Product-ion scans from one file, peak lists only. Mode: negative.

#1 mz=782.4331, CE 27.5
61.9883, 100%

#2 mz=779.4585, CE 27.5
59.0138, 18% / 71.0138, 3% / 179.1440, 3% / 195.1390, 9% / 205.1233, 10% / 223.1338, 100% /
224.1372, 6% / 253.0926, 7% / 277.2170, 64% / 278.2203, 6% / 459.2232, 17% / 719.4358, 3%

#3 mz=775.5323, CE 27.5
61.9883, 100%

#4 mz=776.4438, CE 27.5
61.9883, 100%

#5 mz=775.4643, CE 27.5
78.9590, 7% / 79.9574, 3% / 96.9601, 100%

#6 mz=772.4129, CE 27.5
61.9883, 100%

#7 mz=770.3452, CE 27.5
61.9883, 100%

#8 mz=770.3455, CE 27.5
61.9883, 100%

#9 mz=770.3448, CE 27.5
61.9883, 100%

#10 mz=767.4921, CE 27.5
60.9931, 15% / 88.9881, 100%

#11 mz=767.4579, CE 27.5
59.0138, 15% / 183.1388, 5% / 211.1338, 100% / 212.1372, 5% / 235.0825, 3% / 253.0925, 8% /
277.2171, 74% / 278.2203, 7% / 279.2320, 3% / 447.2234, 7%

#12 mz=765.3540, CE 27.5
60.9930, 17% / 88.9880, 100% / 89.0244, 7%

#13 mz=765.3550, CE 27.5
60.9931, 18% / 88.9881, 100% / 89.0244, 8% / 209.1181, 4% / 223.1338, 7% / 305.1762, 3%

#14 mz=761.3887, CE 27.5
56.0565, 5% / 58.9363, 5% / 61.9883, 66% / 65.9600, 6% / 66.9584, 5% / 74.0226, 5% /
80.0273, 5% / 133.8996, 5% / 159.1018, 6% / 171.1019, 5% / 197.1183, 100% / 221.8802, 6% /
235.0815, 6% / 253.0926, 9% / 291.1975, 29% / 309.2080, 47% / 328.3973, 5% / 384.9786, 5% /
433.2071, 11% / 639.9661, 6% / 761.3868, 48%

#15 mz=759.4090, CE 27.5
61.9883, 44% / 78.9587, 4% / 209.1183, 67% / 227.1290, 16% / 235.0817, 12% / 253.0923, 9% /
277.2172, 100% / 278.2206, 10% / 513.3078, 4% / 759.4080, 32%

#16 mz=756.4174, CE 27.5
61.9883, 100%

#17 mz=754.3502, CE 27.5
61.9883, 100%

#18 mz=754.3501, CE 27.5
61.9883, 100%

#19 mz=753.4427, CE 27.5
59.0138, 14% / 61.9883, 7% / 169.1233, 6% / 197.1183, 100% / 198.1206, 5% / 253.0931, 5% /
277.2172, 49% / 278.2198, 5% / 433.2074, 9%

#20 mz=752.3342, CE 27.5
61.9883, 100%

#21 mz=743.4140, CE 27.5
61.9883, 100% / 78.9590, 31% / 134.0934, 17% / 139.0473, 18% / 152.9959, 25% / 211.1347, 25% /
305.9688, 20% / 424.4746, 19% / 649.0729, 20% / 651.3661, 20%

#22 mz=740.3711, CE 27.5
61.9883, 100%

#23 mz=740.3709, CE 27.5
61.9883, 100%

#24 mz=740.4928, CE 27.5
61.9883, 100%

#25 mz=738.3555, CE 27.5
61.9883, 100%

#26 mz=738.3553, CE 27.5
61.9883, 100%

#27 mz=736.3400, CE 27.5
61.9883, 100%

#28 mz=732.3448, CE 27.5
61.9883, 100%

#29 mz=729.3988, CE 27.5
61.9883, 100% / 188.1870, 15% / 197.1181, 28% / 206.7568, 15% / 596.6186, 20% / 665.7781, 18%

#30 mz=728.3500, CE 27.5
61.9883, 100%

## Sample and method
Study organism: Begonia cucullata
Instrument: Q Exactive
Project: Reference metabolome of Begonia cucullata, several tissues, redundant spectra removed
